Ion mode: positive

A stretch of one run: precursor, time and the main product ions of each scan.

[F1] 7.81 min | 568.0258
(568.0229,100);(210.1182,7);(89.0604,7);(188.0987,6);(133.0859,6);(380.2828,4);(144.0750,4);(566.3724,3);(565.4003,3);(221.1390,3);(377.2111,3);(553.3549,2);(199.1250,2);(177.1097,2);(358.2749,2);(333.1893,2);(561.0446,2);(561.9774,2);(254.1444,2);(528.9935,2);(117.0987,2);(381.2070,2)

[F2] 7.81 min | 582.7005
(582.6994,100);(554.0108,4);(581.0476,4);(491.9499,3);(331.2123,3);(210.1226,3);(254.1452,3);(381.2877,3);(438.0359,3);(415.7760,3);(251.8137,3);(309.1612,3);(441.3157,3);(553.9390,3);(144.0803,3);(384.3264,3);(491.2615,3);(557.4530,3);(117.0969,3);(190.1167,3);(265.1373,3);(311.1981,3)

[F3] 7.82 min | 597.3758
(597.3759,100);(253.0381,6);(133.0873,6);(502.2936,5);(377.2039,5);(594.4700,5);(530.2008,5);(595.3661,5);(456.8037,5);(435.3143,4);(595.4431,4);(169.1957,4);(375.1962,4);(590.0462,4);(144.0786,4);(95.0899,4);(175.0993,4);(577.4600,4);(90.0607,4);(155.0107,4);(166.0880,4);(89.0586,4)

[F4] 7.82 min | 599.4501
(599.4495,100);(597.3744,98);(597.7100,92);(89.0609,8);(166.0958,7);(597.4347,5);(313.0952,5);(284.1476,4);(494.9476,4);(593.7452,4);(378.9259,4);(553.3423,4);(554.3300,4);(597.5970,4);(248.9238,3);(553.0281,3);(553.5164,3);(597.0541,3);(597.8988,3);(578.6719,3);(582.6962,3);(255.0505,3)

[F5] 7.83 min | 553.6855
(553.6829,100);(188.1029,5);(546.0349,4);(166.0887,4);(155.1032,2);(89.0597,2);(133.0901,2);(358.7707,2);(358.2710,2);(124.0808,2);(232.1310,2);(102.0677,2);(221.1336,2);(398.2535,2);(177.1148,2);(397.8872,2);(380.8049,2);(544.8470,1);(462.9331,1);(175.1010,1);(310.3115,1);(518.3509,1)

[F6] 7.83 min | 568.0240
(568.0258,100);(89.0600,9);(188.1004,6);(210.1154,5);(499.3697,4);(243.1679,4);(133.0865,4);(166.0975,3);(324.8451,3);(283.1760,3);(438.2769,3);(554.3685,3);(560.7091,3);(554.0237,3);(254.1336,3);(83.0901,2);(131.0907,2);(409.2880,2);(529.8475,2);(422.9510,2);(222.1431,2);(317.6585,2)

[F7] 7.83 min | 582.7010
(582.6999,100);(133.0860,8);(581.0500,7);(177.1118,6);(232.1327,6);(199.1217,6);(250.1325,6);(252.1422,5);(320.1779,5);(419.2228,5);(430.2774,5);(235.7913,5);(525.2875,5);(539.9739,5);(568.0441,4);(577.8370,4);(157.1242,4);(89.0604,4);(481.3572,4);(129.0868,4);(166.0935,4);(211.9901,4)

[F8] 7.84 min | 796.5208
(796.5179,100);(792.5625,14);(794.0448,10);(793.5506,8);(794.5404,6);(177.1171,5);(508.2800,3);(793.7175,3);(133.0860,2);(281.2486,2);(553.3384,2);(717.1974,2);(793.4077,2);(540.3102,2);(383.2787,2);(297.3143,2);(134.0919,2);(339.1008,2);(788.7264,2);(221.1572,2);(729.9126,2);(189.1222,2)

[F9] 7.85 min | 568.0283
(568.0235,100);(566.3624,11);(141.1623,7);(133.0871,7);(565.3597,5);(117.0932,5);(501.3639,4);(557.4167,4);(85.1039,4);(250.8086,4);(356.2923,4);(246.9180,4);(525.3013,4);(561.0258,4);(377.2072,3);(528.7485,3);(301.8509,3);(219.0417,3);(221.1144,3);(144.0823,3);(283.9763,3);(358.2820,3)

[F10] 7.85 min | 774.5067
(774.5025,100);(772.0245,12);(772.5198,10);(89.0583,8);(133.0863,6);(117.0934,4);(80.0576,3);(729.5443,3);(386.3773,2);(164.1040,2);(333.1856,2);(166.1277,2);(221.1472,2);(113.0619,2);(735.4163,2);(113.1338,2);(221.1127,2);(420.2311,2);(265.1638,2);(108.0887,2);(532.4658,2);(378.2845,2)

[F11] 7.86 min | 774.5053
(774.5031,100);(772.5242,12);(772.0234,10);(133.0879,3);(221.1350,2);(177.1130,2);(764.0143,2);(102.0676,2);(117.0913,1);(188.1043,1);(168.1065,1);(89.0621,1);(649.8996,1);(763.5135,1);(301.1917,1);(611.8346,1);(134.0871,1);(463.2505,1);(742.0390,1);(87.0405,1);(95.0461,1);(97.0980,1)

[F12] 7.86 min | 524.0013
(523.9996,100);(235.7917,5);(177.1186,5);(210.1157,4);(89.0593,4);(513.2198,3);(364.8988,3);(509.8091,3);(265.1419,3);(294.8227,3);(133.0842,3);(393.2052,3);(522.3275,3);(257.1359,3);(520.8176,3);(80.0546,3);(221.1385,2);(521.4889,2);(421.2383,2);(473.3309,2);(220.9885,2);(166.0906,2)

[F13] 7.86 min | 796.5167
(796.5179,100);(792.5488,20);(793.5538,11);(794.5366,10);(794.0385,9);(221.1384,5);(177.1124,4);(133.0827,4);(785.5239,3);(526.0112,2);(764.0598,2);(661.4061,2);(265.1599,2);(369.2886,2);(653.6154,2);(236.1506,2);(419.2461,2);(441.2982,2);(786.0125,2);(792.8989,2);(428.7569,2);(752.7488,2)

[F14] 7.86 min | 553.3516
(553.3534,100);(133.0854,11);(534.4579,6);(369.2703,6);(177.1069,5);(550.3242,4);(210.1152,4);(90.0629,4);(96.9286,4);(188.1042,4);(319.8814,4);(85.1020,4);(396.3647,4);(144.0759,4);(546.0150,4);(539.6334,4);(89.0613,4);(551.3430,4);(286.2170,3);(82.9460,3);(405.2155,3);(525.3211,3)

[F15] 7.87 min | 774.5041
(774.5024,100);(772.0266,12);(772.5253,12);(89.0651,2);(85.1024,2);(133.0828,2);(177.1114,2);(741.9904,2);(283.1530,2);(743.1556,2);(772.6183,1);(377.2082,1);(155.0938,1);(199.1269,1);(419.2268,1);(661.4007,1);(353.2225,1);(657.2960,1);(772.1529,1);(336.2504,1);(336.7559,1);(349.1884,1)

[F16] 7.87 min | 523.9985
(523.9993,100);(188.1010,7);(133.0896,6);(177.1092,6);(377.2097,5);(89.0589,5);(451.9175,4);(289.1735,4);(220.1762,4);(521.9963,4);(124.0812,4);(193.1090,3);(243.1494,3);(232.1350,3);(248.9505,3);(478.4636,3);(521.3839,3);(210.1136,3);(166.0914,3);(358.2852,3);(375.2099,3);(522.3130,3)

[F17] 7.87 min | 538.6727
(538.6736,100);(133.0836,3);(177.1214,2);(200.9487,2);(393.2541,2);(144.0804,2);(221.1354,2);(377.2109,2);(149.0979,2);(319.1925,2);(525.2791,2);(99.1162,2);(188.1111,2);(536.3242,2);(407.9390,2);(217.9263,2);(515.7489,2);(208.1289,2);(427.2185,2);(232.1240,2);(281.2979,2);(89.0601,1)

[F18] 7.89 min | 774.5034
(774.5039,100);(772.5270,11);(772.0239,10);(133.0865,3);(764.0178,3);(731.4893,3);(730.9913,2);(698.3587,2);(80.0548,2);(708.9628,2);(742.5303,2);(772.9675,2);(265.1709,2);(243.1574,2);(243.1165,2);(576.4299,2);(709.5215,2);(387.4021,2);(707.9569,2);(240.1411,2);(568.3667,1);(771.5184,1)

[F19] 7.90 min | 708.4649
(708.4625,100);(705.5049,8);(705.9841,6);(133.0897,6);(706.5020,5);(704.5011,3);(243.1503,3);(697.9739,3);(221.1374,2);(177.1154,2);(287.1755,2);(89.0615,2);(265.1699,2);(705.4492,2);(188.1073,2);(697.4572,2);(698.9564,1);(155.0991,1);(210.1090,1);(585.3322,1);(704.4551,1);(208.1248,1)

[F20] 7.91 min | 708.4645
(708.4634,100);(705.9861,6);(706.4847,5);(89.0608,2);(221.1383,2);(704.4999,2);(705.4554,2);(133.0852,2);(177.1112,2);(705.5132,1);(199.1268,1);(333.1883,1);(353.2052,1);(582.3534,1);(697.4731,1);(697.9727,1);(117.0907,1);(298.1740,1);(243.1515,1);(178.1146,1);(675.9646,1);(698.9895,1)

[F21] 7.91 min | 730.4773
(730.4739,100);(728.0021,11);(728.4988,6);(89.0577,3);(221.1366,2);(727.4006,2);(177.1103,2);(719.4661,2);(133.0896,1);(728.3409,1);(677.4900,1);(671.0714,1);(155.1145,1);(377.2262,1);(311.2959,1);(604.3625,1);(719.9728,1);(287.1382,1);(513.2878,1);(649.7381,1);(698.4797,1);(144.0790,1)

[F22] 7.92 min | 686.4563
(686.4526,100);(683.9733,5);(684.4683,4);(177.1111,3);(133.0851,3);(89.0584,2);(199.1180,1);(265.1560,1);(85.0972,1);(341.3367,1);(166.0925,1);(336.2566,1);(221.1325,1);(111.1128,1);(529.3858,1);(356.2811,1);(618.2917,1);(124.0813,1);(189.1076,1);(683.0757,1);(155.0991,1);(253.2814,1)

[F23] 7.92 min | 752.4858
(752.4891,100);(748.5291,10);(750.0203,8);(750.5258,5);(177.1142,5);(749.5482,4);(686.4588,3);(750.4788,2);(708.4781,2);(685.9849,2);(742.0115,2);(102.0710,2);(133.0940,2);(485.3587,1);(664.4339,1);(741.5302,1);(573.4410,1);(542.5079,1);(409.1263,1);(733.5376,1);(466.1103,1);(720.9777,1)

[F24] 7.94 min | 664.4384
(664.4372,100);(662.4693,5);(661.9606,4);(221.1382,3);(133.0840,3);(653.4501,3);(661.4697,2);(89.0584,2);(199.1272,2);(660.4766,1);(177.1166,1);(97.1025,1);(265.1689,1);(538.3313,1);(341.3413,1);(314.2465,1);(117.0894,1);(298.1706,1);(254.1517,1);(494.2971,1);(298.6744,1);(527.8063,1)

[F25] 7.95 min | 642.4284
(642.4247,100);(133.0854,9);(177.1116,9);(640.4504,6);(639.9500,5);(89.0580,5);(243.1487,4);(199.1248,2);(155.1010,2);(221.1405,2);(265.1677,2);(195.1337,1);(631.4299,1);(325.2634,1);(298.1680,1);(117.0917,1);(639.5045,1);(499.3687,1);(277.1936,1);(424.3076,1);(320.6832,1);(144.0802,1)

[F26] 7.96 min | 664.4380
(664.4379,100);(661.9585,7);(662.4617,5);(177.1126,3);(133.0866,2);(653.4503,2);(661.4690,2);(89.0608,1);(653.9536,1);(243.1526,1);(660.4943,1);(287.1758,1);(265.1634,1);(155.0965,1);(134.0901,1);(253.2917,1);(232.1303,1);(208.1234,1);(266.1622,1);(254.1518,1);(188.1053,1)

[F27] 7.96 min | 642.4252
(642.4241,100);(639.9475,6);(133.0848,6);(640.4429,4);(199.1233,4);(89.0613,4);(221.1377,3);(177.1120,2);(155.0976,2);(243.1513,1);(631.4437,1);(631.9453,1);(80.0549,1);(328.2071,1);(188.0981,1);(309.1883,1);(161.1214,1);(487.3189,1);(102.0681,1);(265.1623,1);(386.3734,1);(397.2356,1)

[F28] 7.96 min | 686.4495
(686.4499,100);(177.1120,4);(684.4839,4);(683.9805,3);(133.0866,3);(221.1393,2);(675.4548,2);(89.0614,2);(168.1106,1);(155.1009,1);(85.1004,1);(341.3415,1);(166.0915,1);(613.6201,1);(334.2952,1);(256.1568,1);(653.4460,1);(676.4671,1);(298.1679,1);(222.1444,1);(391.3010,1);(151.0983,1)

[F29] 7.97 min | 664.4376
(664.4372,100);(661.9583,6);(662.4701,4);(89.0588,3);(661.4785,2);(653.4511,2);(177.1107,1);(133.0880,1);(654.4708,1);(269.0675,1);(232.1320,1);(653.9094,1);(90.0624,1);(199.1229,1);(210.1142,1);(253.2988,1);(164.1015,1);(660.4499,1);(243.1452,1);(653.9498,1);(567.2791,1);(649.9163,1)

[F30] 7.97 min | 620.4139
(620.4125,100);(540.0093,8);(477.9877,7);(393.9720,7);(558.0135,7);(290.9273,5);(269.9380,5);(247.9311,4);(89.0605,4);(455.9805,4);(617.4459,4);(245.9389,4);(329.9565,3);(221.1388,3);(243.9434,3);(413.9790,3);(475.9916,3);(351.9611,3);(309.9549,3);(618.4452,3);(288.9300,3);(133.0836,3)

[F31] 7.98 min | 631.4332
(89.0617,100);(628.4104,78);(133.0825,68);(371.0994,54);(373.0991,51);(188.1017,48);(628.9030,42);(223.0608,38);(177.1098,35);(505.3013,34);(629.4720,34);(355.0706,34);(276.1536,32);(285.0162,31);(372.1066,31);(301.0567,31);(333.1899,31);(385.3654,29);(298.1673,29);(254.1413,28);(166.0921,27);(357.0676,26)

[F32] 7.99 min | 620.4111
(620.4109,100);(540.0065,6);(558.0162,4);(618.4354,4);(617.9305,3);(393.9724,3);(475.9987,3);(287.9445,2);(247.9323,2);(199.1257,2);(245.9365,2);(617.4508,2);(477.9863,2);(221.1372,2);(609.4234,2);(89.0602,2);(133.0851,2);(177.1097,2);(609.9246,2);(331.9586,2);(455.9909,2);(413.9789,2)

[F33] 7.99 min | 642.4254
(642.4244,100);(639.9503,4);(177.1134,4);(640.4502,3);(133.0847,3);(89.0602,2);(631.9331,2);(221.1352,1);(265.1641,1);(640.3696,1);(197.2269,1);(341.3531,1);(80.0582,1);(200.1260,1);(500.3699,1);(254.1384,1);(640.3067,1);(155.1003,1);(256.1596,1);(229.1074,1);(356.2866,1);(588.9499,1)

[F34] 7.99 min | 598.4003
(598.3984,100);(177.1118,8);(133.0849,6);(89.0606,3);(221.1378,3);(595.9144,3);(166.0910,2);(199.1249,2);(85.1008,2);(102.0695,2);(127.1490,2);(265.1622,1);(595.3862,1);(155.0993,1);(587.4031,1);(178.1119,1);(596.4240,1);(87.0406,1);(134.0863,1);(463.2337,1);(551.9080,1);(232.1335,1)

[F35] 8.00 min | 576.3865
(576.3842,100);(177.1123,8);(221.1400,7);(573.4262,7);(89.0604,6);(133.0859,4);(80.0593,4);(281.2922,3);(155.1043,3);(276.1480,3);(175.0913,2);(283.1786,2);(254.1363,2);(531.0720,2);(565.8858,2);(125.0947,2);(178.1142,2);(199.1268,2);(303.2518,2);(537.3109,2);(111.0714,2);(210.1249,2)

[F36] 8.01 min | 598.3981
(598.3982,100);(595.9175,4);(89.0608,3);(133.0861,3);(596.4255,3);(587.4080,2);(221.1379,2);(177.1127,2);(199.1255,1);(188.0977,1);(461.2531,1);(587.9178,1);(155.1004,1);(461.7664,1);(596.7213,1);(462.2641,1);(117.0902,1);(276.1575,1);(146.0914,1);(85.1035,1);(265.1636,1);(353.2135,1)

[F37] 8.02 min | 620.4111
(620.4111,100);(540.0045,13);(558.0158,6);(331.9534,5);(475.9949,5);(413.9729,5);(477.9874,5);(177.1128,4);(289.9410,4);(393.9732,4);(617.9343,4);(618.4388,3);(455.9846,3);(221.1357,3);(89.0576,2);(311.9453,2);(245.9384,2);(133.0850,2);(243.9402,2);(247.9312,2);(212.9129,2);(246.9200,2)

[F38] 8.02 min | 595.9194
(595.9209,100);(587.4094,90);(133.0875,70);(177.1121,40);(587.9222,39);(588.3928,38);(571.5798,32);(125.1354,31);(199.1187,30);(232.1271,28);(292.2408,28);(138.1403,27);(559.4817,27);(85.1018,25);(586.5187,25);(358.7556,25);(311.2916,24);(161.1155,23);(561.3639,23);(354.2063,22);(358.2671,22);(309.1796,21)

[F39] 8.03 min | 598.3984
(598.3981,100);(596.4234,4);(587.9067,3);(89.0614,3);(133.0866,3);(177.1107,3);(595.9154,2);(243.1531,1);(595.3881,1);(178.1169,1);(221.1395,1);(283.1759,1);(199.1224,1);(588.4034,1);(155.1796,1);(287.1771,1);(125.1383,1);(439.2615,1);(461.7678,1);(164.1021,1);(543.9675,1);(102.0666,1)

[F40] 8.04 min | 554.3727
(554.3710,100);(199.1248,3);(177.1113,2);(89.0605,2);(155.0986,2);(552.3954,2);(133.0837,1);(221.1387,1);(309.1969,1);(543.3763,1);(232.1272,1);(551.3926,1);(417.2487,1);(102.0673,1);(551.8972,1);(210.1182,1);(417.7352,1);(415.2657,1);(543.8813,1);(131.0710,1);(428.2586,1);(515.3780,1)

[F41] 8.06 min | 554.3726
(554.3705,100);(89.0604,3);(199.1280,2);(232.1286,2);(102.0696,1);(543.3742,1);(551.8895,1);(254.1362,1);(133.0854,1);(164.1065,1);(127.1572,1);(283.1792,1);(421.2390,1);(552.3940,1);(90.0632,1);(543.8887,1);(155.1020,1);(417.2372,1);(417.7355,1);(107.0716,1);(134.0968,1);(221.1413,1)

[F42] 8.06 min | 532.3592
(532.3597,100);(177.1127,5);(521.3702,3);(133.0898,2);(529.3870,2);(395.2285,2);(199.1200,2);(521.8703,2);(85.1016,1);(89.0630,1);(314.2459,1);(99.1211,1);(122.0665,1);(166.0872,1);(390.2909,1);(509.0400,1);(529.8848,1);(188.0843,1);(525.2933,1);(529.8535,1);(221.1316,1);(283.1716,1)

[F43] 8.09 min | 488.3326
(488.3324,100);(133.0859,12);(89.0578,8);(177.1121,6);(221.1393,5);(486.3987,5);(85.1001,4);(166.0926,4);(378.2077,4);(99.1181,4);(151.0876,4);(155.0994,4);(80.0545,3);(235.1225,3);(234.1201,3);(340.7014,3);(111.1290,3);(98.0974,3);(250.9904,3);(234.8419,3);(349.1959,3);(477.3309,3)

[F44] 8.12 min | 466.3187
(466.3208,100);(177.1163,8);(89.0591,5);(199.1176,5);(188.0956,4);(329.1838,4);(124.0801,4);(133.0891,4);(171.0161,4);(102.0631,4);(422.7339,4);(146.0944,4);(239.1376,3);(111.0753,3);(395.2946,3);(459.2872,3);(168.9229,3);(218.1932,3);(302.8182,3);(463.4367,3);(464.6734,3);(242.8243,2)

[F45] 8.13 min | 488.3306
(488.3326,100);(155.0972,5);(233.1087,3);(177.1100,3);(477.8490,2);(133.0890,2);(190.1196,2);(168.1019,2);(381.4445,2);(199.1333,2);(325.6739,2);(420.2189,2);(351.2000,1);(452.9869,1);(467.7892,1);(141.9815,1);(166.0894,1);(212.9720,1);(310.1526,1);(478.3351,1);(341.3373,1);(346.7963,1)

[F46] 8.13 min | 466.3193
(466.3202,100);(89.0607,10);(177.1139,9);(133.0853,7);(155.0994,6);(345.1722,6);(87.0452,5);(269.1678,4);(102.0605,4);(111.1190,4);(184.8943,4);(407.2927,4);(431.8105,4);(199.0507,4);(460.2593,4);(358.7553,3);(463.3167,3);(141.1617,3)

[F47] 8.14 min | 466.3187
(466.3195,100);(85.1025,5);(199.1250,4);(238.0212,3);(236.9022,3);(117.0938,3);(80.0552,3);(113.1273,2);(329.1818,2);(133.0854,2);(177.1135,2);(260.9050,2);(324.8326,2);(340.1976,2);(413.9071,2);(287.1955,2);(298.9891,2);(419.3841,2);(89.0607,2);(231.0084,2);(332.3976,2);(87.0418,2)

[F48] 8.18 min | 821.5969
(821.5950,100);(819.5595,3);(251.0328,2);(651.0155,2);(202.8899,2);(234.0827,2);(452.3782,2);(636.9713,1);(184.0694,1);(211.0282,1);(147.0981,1);(349.2007,1);(677.4434,1);(791.4250,1);(817.8883,1);(138.9043,1);(256.9619,1);(599.4164,1);(629.3683,1);(636.0738,1);(679.5436,1);(286.9643,1)

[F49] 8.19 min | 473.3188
(473.3199,100);(361.1928,88);(249.0695,79);(305.1276,70);(417.2634,39);(362.2038,18);(171.0099,10);(305.0757,9);(193.0972,9);(250.0693,9);(471.3738,8);(470.3539,8);(418.2547,6);(471.3390,6);(306.1303,6);(363.1926,6);(181.0702,6);(173.0357,6);(427.0876,6);(132.0832,5);(337.3146,5);(344.7554,5)

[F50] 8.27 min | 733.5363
(733.5396,100);(329.1723,3);(705.1180,3);(263.1063,3);(433.2528,3);(452.3679,3);(601.4691,3);(402.7456,3);(425.3391,3);(583.1662,3);(729.5638,2);(730.6674,2);(117.0895,2);(428.9889,2);(677.4651,2);(723.6185,2);(273.1480,2);(303.7892,2);(730.1673,2);(339.0017,2);(715.8681,2);(731.4412,2)

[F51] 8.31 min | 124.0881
(124.0877,100);(83.0610,3)

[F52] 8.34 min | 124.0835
(124.0866,100);(83.0618,5)

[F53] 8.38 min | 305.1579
(305.1587,100);(303.1439,11);(167.9924,7);(285.8185,6);(285.0318,4);(242.1197,3);(115.0549,3);(191.1024,3);(260.1883,3);(270.0216,3);(80.9477,3)

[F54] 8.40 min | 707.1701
(707.1686,100);(373.0988,5);(356.0724,4);(642.9669,3);(236.1044,3);(325.2561,3);(359.0257,3);(546.3768,3);(607.5500,3);(201.0827,3);(370.8723,3);(703.4776,3);(263.1572,3);(268.9915,2);(604.6157,2);(217.1028,2);(280.9744,2);(668.5670,2);(324.9842,2);(215.1786,2);(270.2354,2);(288.0033,2)

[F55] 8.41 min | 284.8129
(253.9069,100);(251.9167,66);(133.0915,51);(283.1738,51);(280.9299,47);(186.0953,39);(199.1324,38);(210.8902,38);(226.1555,34);(97.0988,33);(117.9453,33);(258.0388,33);(246.1627,30);(283.0965,30);(222.8585,29);(210.8670,28);(268.0638,28);(115.9653,26);(263.8959,26)

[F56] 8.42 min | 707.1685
(707.1660,100);(373.1032,9);(285.0078,9);(270.9208,7);(606.5743,6);(248.9710,5);(547.6277,5);(703.5319,5);(286.0164,5);(448.1143,5);(682.8077,5);(697.4116,5);(251.1232,4);(223.0700,4);(286.9999,4);(358.0672,4);(526.7116,4);(203.0298,4);(357.0725,4);(571.2657,4);(661.6035,4);(286.8257,4)

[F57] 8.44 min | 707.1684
(707.1641,100);(363.0359,9);(226.0375,6);(237.0957,5);(284.8192,5);(668.4095,5);(372.0992,5);(190.9991,5);(693.4554,4);(371.0914,4);(374.1114,4);(166.0374,4);(209.9472,4);(278.8303,4);(286.8764,4);(190.8985,3);(429.0858,3);(449.8733,3);(626.5789,3);(664.4841,3);(301.0616,3);(524.1111,3)

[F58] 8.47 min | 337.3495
(88.0749,100);(337.3505,69);(114.0996,41);(182.9003,40);(269.1015,39);(160.0978,37);(322.3238,36);(95.0862,34);(121.0996,34);(258.8703,34);(335.2204,33);(99.1118,31);(163.1496,31);(135.1207,30);(335.1754,30);(190.9029,29);(308.8931,27);(267.2663,26)

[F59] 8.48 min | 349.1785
(349.1832,100);(224.8732,8);(302.2826,5);(289.1802,5);(249.0055,5);(308.8451,5);(347.1723,5);(133.0864,4);(83.0800,4);(195.1691,4);(289.1248,4);(302.2489,4)

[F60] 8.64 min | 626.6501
(623.0294,100);(624.0312,38);(478.9963,16);(559.0284,11);(351.9500,7);(245.9351,7);(541.0049,7);(226.9815,7);(191.9024,6);(413.9740,6);(520.9971,6);(190.9043,6);(625.0176,6);(247.9972,5);(309.3034,5);(456.9946,5);(208.9055,5);(457.0348,5);(237.9196,5);(624.3782,5);(195.9106,5);(309.9543,5)
